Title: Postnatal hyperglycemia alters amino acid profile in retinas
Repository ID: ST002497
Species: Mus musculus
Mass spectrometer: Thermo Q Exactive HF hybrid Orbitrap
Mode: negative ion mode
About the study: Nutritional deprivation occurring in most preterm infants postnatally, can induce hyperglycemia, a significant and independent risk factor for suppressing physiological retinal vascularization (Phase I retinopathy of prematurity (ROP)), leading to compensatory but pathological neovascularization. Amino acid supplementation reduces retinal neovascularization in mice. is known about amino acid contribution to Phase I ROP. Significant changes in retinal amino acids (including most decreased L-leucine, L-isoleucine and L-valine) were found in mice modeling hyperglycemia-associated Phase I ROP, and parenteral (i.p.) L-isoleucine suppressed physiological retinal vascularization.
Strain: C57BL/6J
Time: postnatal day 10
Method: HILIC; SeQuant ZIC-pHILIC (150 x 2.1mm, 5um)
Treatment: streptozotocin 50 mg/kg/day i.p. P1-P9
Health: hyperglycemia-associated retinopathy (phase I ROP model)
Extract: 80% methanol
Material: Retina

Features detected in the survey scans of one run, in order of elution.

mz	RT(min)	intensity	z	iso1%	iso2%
258.920	1.92	2.6e4	-	-	-
140.977	1.92	2.2e4	-	-	-
250.036	1.94	3.1e4	-	-	-
122.966	1.98	1.1e5	-	-	-
106.059	2.10	7.1e4	-	-	-
206.046	2.10	3.5e4	-	-	-
143.035	2.10	2.2e4	-	-	-
235.953	2.12	2.0e4	-	-	-
147.030	2.12	1.9e4	-	-	-
90.970	2.14	2.5e4	-	-	-
276.931	2.17	2.6e4	-	-	-
107.015	2.21	2.9e4	-	-	-
106.020	2.23	7.7e4	-	-	-
170.996	2.28	2.8e4	-	-	-
189.077	2.30	1.5e5	-	-	-
146.071	2.30	1.1e5	-	-	-
191.093	2.30	7.8e4	-	-	-
160.062	2.30	7.8e4	-	-	-
174.077	2.30	7.6e4	-	-	-
239.104	2.30	4.7e4	-	-	-
142.040	2.30	3.8e4	-	-	-
121.028	2.30	3.8e4	-	-	-
143.035	2.30	3.5e4	-	-	-
155.035	2.30	3.4e4	-	-	-
193.072	2.30	3.3e4	-	-	-
147.030	2.30	2.9e4	-	-	-
232.083	2.30	2.8e4	-	-	-
119.035	2.30	2.7e4	-	-	-
224.093	2.30	2.7e4	-	-	-
266.115	2.30	2.5e4	-	-	-
172.070	2.30	2.4e4	-	-	-
170.046	2.30	2.4e4	-	-	-
240.100	2.30	2.2e4	-	-	-
215.093	2.30	2.2e4	-	-	-
238.084	2.30	2.0e4	-	-	-
218.068	2.30	2.0e4	-	-	-
226.109	2.30	1.8e4	-	-	-
416.760	2.39	1.1e5	2	39	-
747.518	2.39	8.3e4	1	33	-
857.519	2.39	6.7e4	1	46	-
878.499	2.39	5.9e4	1	62	27
810.530	2.39	4.8e4	1	63	-
883.534	2.39	4.4e4	1	57	-
774.545	2.39	4.4e4	1	53	19
772.529	2.39	4.2e4	1	49	-
788.546	2.39	2.5e4	-	-	-
750.546	2.39	2.2e4	-	-	-
906.530	2.39	1.9e4	1	84	-
762.509	2.42	1.4e5	1	46	11
746.514	2.42	8.8e4	-	-	-
766.540	2.42	8.4e4	1	48	-
788.524	2.42	4.0e4	1	44	-
564.536	2.42	3.0e4	1	36	-
722.513	2.42	2.8e4	1	51	-
438.745	2.42	2.5e4	2	61	-
738.509	2.42	2.0e4	-	-	-
404.761	2.42	1.8e4	-	-	-
536.505	2.44	3.0e4	-	-	-
313.078	2.46	1.3e5	-	-	-
894.587	2.46	5.9e4	1	53	-
870.587	2.46	3.9e4	-	-	-
240.059	2.46	3.0e4	-	-	-
314.077	2.46	2.1e4	-	-	-
223.028	2.49	5.6e4	-	-	-
818.556	2.49	4.7e4	1	50	-
848.603	2.49	4.0e4	1	43	-
166.039	2.49	2.4e4	-	-	-
125.898	2.49	2.3e4	-	-	-
305.248	2.52	1.9e4	-	-	-
792.541	2.55	1.0e5	1	38	-
866.556	2.55	7.8e4	1	51	23
309.153	2.55	6.2e4	-	-	-
373.169	2.55	4.8e4	-	-	-
265.147	2.55	4.3e4	-	-	-
842.556	2.55	3.8e4	1	62	-
359.153	2.55	3.5e4	-	-	-
323.168	2.55	3.1e4	-	-	-
119.035	2.55	3.0e4	-	-	-
226.084	2.55	2.9e4	-	-	-
846.588	2.55	2.5e4	1	53	-
387.184	2.55	2.3e4	-	-	-
871.591	2.55	2.2e4	-	-	-
716.524	2.55	2.0e4	-	-	-
253.120	2.55	2.0e4	-	-	-
339.232	2.55	1.9e4	-	-	-
234.099	2.55	1.9e4	-	-	-
283.137	2.58	7.5e4	-	-	-
766.523	2.58	7.2e4	-	-	-
146.054	2.58	5.2e4	-	-	-
230.104	2.58	4.4e4	-	-	-
796.563	2.58	3.4e4	-	-	-
107.055	2.58	3.2e4	-	-	-
449.150	2.58	2.7e4	-	-	-
250.144	2.58	2.6e4	-	-	-
270.110	2.58	2.0e4	-	-	-
264.100	2.58	1.8e4	-	-	-
279.232	2.61	1.4e5	1	20	-
116.927	2.61	4.0e4	-	-	-
329.046	2.64	1.8e5	-	-	-
253.217	2.64	1.6e5	1	13	-
295.137	2.64	1.1e5	1	14	-
447.134	2.64	7.8e4	1	20	-
277.144	2.64	7.3e4	1	15	-
281.121	2.64	5.9e4	-	-	-
248.079	2.64	5.6e4	-	-	-
249.152	2.64	5.6e4	-	-	-
301.217	2.64	4.4e4	-	-	-
548.219	2.64	4.1e4	-	-	-
277.217	2.64	4.0e4	-	-	-
125.899	2.64	3.7e4	-	-	-
436.245	2.64	3.4e4	-	-	-
251.201	2.64	3.4e4	-	-	-
258.153	2.64	3.3e4	-	-	-
822.581	2.64	2.7e4	1	57	-
345.243	2.64	2.5e4	-	-	-
241.217	2.64	2.4e4	-	-	-
373.045	2.64	2.3e4	-	-	-
319.191	2.64	2.2e4	-	-	-
291.160	2.64	2.0e4	-	-	-
267.196	2.64	1.9e4	-	-	-
295.227	2.67	1.5e5	1	16	-
225.185	2.67	1.4e5	1	13	-
249.185	2.67	7.2e4	-	-	-
213.185	2.67	6.5e4	-	-	-
239.128	2.67	5.5e4	-	-	-
269.212	2.67	4.3e4	-	-	-
247.170	2.67	4.3e4	-	-	-
297.243	2.67	3.3e4	-	-	-
319.227	2.67	2.3e4	-	-	-
239.165	2.69	8.4e4	-	-	-
767.525	2.69	2.9e4	-	-	-
235.170	2.69	2.5e4	-	-	-
209.154	2.69	2.5e4	-	-	-
356.171	2.69	2.3e4	-	-	-
385.165	2.72	1.8e5	1	23	-
265.108	2.72	1.7e5	1	19	-
309.170	2.72	1.7e5	1	22	-
244.137	2.72	9.4e4	-	-	-
220.146	2.72	5.9e4	-	-	-
319.154	2.72	5.7e4	-	-	-
249.149	2.72	5.7e4	-	-	-
215.164	2.72	5.6e4	-	-	-
241.180	2.72	5.2e4	-	-	-
295.155	2.72	5.1e4	-	-	-
307.155	2.72	4.3e4	-	-	-
233.154	2.72	4.1e4	-	-	-
237.149	2.72	4.0e4	-	-	-
271.227	2.72	3.6e4	-	-	-
279.196	2.72	3.2e4	-	-	-
315.254	2.72	2.9e4	-	-	-
361.238	2.72	2.5e4	-	-	-
263.133	2.72	1.9e4	-	-	-
248.581	2.72	1.9e4	-	-	-
247.043	2.72	1.9e4	-	-	-
215.970	2.75	8.5e4	-	-	-
210.106	2.75	7.6e4	-	-	-
241.144	2.75	4.7e4	-	-	-
336.127	2.75	3.2e4	-	-	-
299.026	2.75	3.1e4	-	-	-
321.170	2.75	3.0e4	-	-	-
207.138	2.75	2.9e4	-	-	-
268.134	2.75	2.7e4	-	-	-
243.196	2.75	2.7e4	-	-	-
293.086	2.75	2.6e4	-	-	-
195.138	2.75	2.5e4	-	-	-
325.165	2.75	2.2e4	-	-	-
223.133	2.75	2.0e4	-	-	-
568.268	2.75	1.9e4	-	-	-
335.222	2.75	1.8e4	-	-	-
134.864	2.75	1.8e4	-	-	-
213.149	2.77	5.3e4	-	-	-
213.142	2.77	3.8e4	-	-	-
183.138	2.77	3.1e4	-	-	-
209.117	2.77	2.7e4	-	-	-
291.124	2.77	2.2e4	-	-	-
217.967	2.77	2.1e4	-	-	-
525.282	2.77	2.0e4	-	-	-
296.132	2.77	1.9e4	-	-	-
211.133	2.80	2.7e4	-	-	-
212.074	2.80	2.4e4	-	-	-
169.122	2.82	8.8e4	-	-	-
239.158	2.82	5.5e4	-	-	-
106.020	2.84	7.2e4	-	-	-
132.867	2.84	3.4e4	-	-	-
196.024	2.84	2.2e4	-	-	-
329.190	2.87	1.4e5	1	17	-
187.133	2.87	9.8e4	-	-	-
227.071	2.87	8.4e4	-	-	-
253.144	2.87	7.3e4	-	-	-
524.278	2.87	6.5e4	-	-	-
500.278	2.87	3.0e4	-	-	-
163.112	2.87	2.8e4	-	-	-
298.144	2.87	2.3e4	-	-	-
311.186	2.87	2.0e4	-	-	-
148.025	2.87	1.8e4	-	-	-
270.116	2.90	7.6e4	1	14	-
166.039	2.90	3.1e4	-	-	-
153.091	2.90	2.6e4	-	-	-
199.133	2.90	2.5e4	-	-	-
257.967	2.90	2.5e4	-	-	-
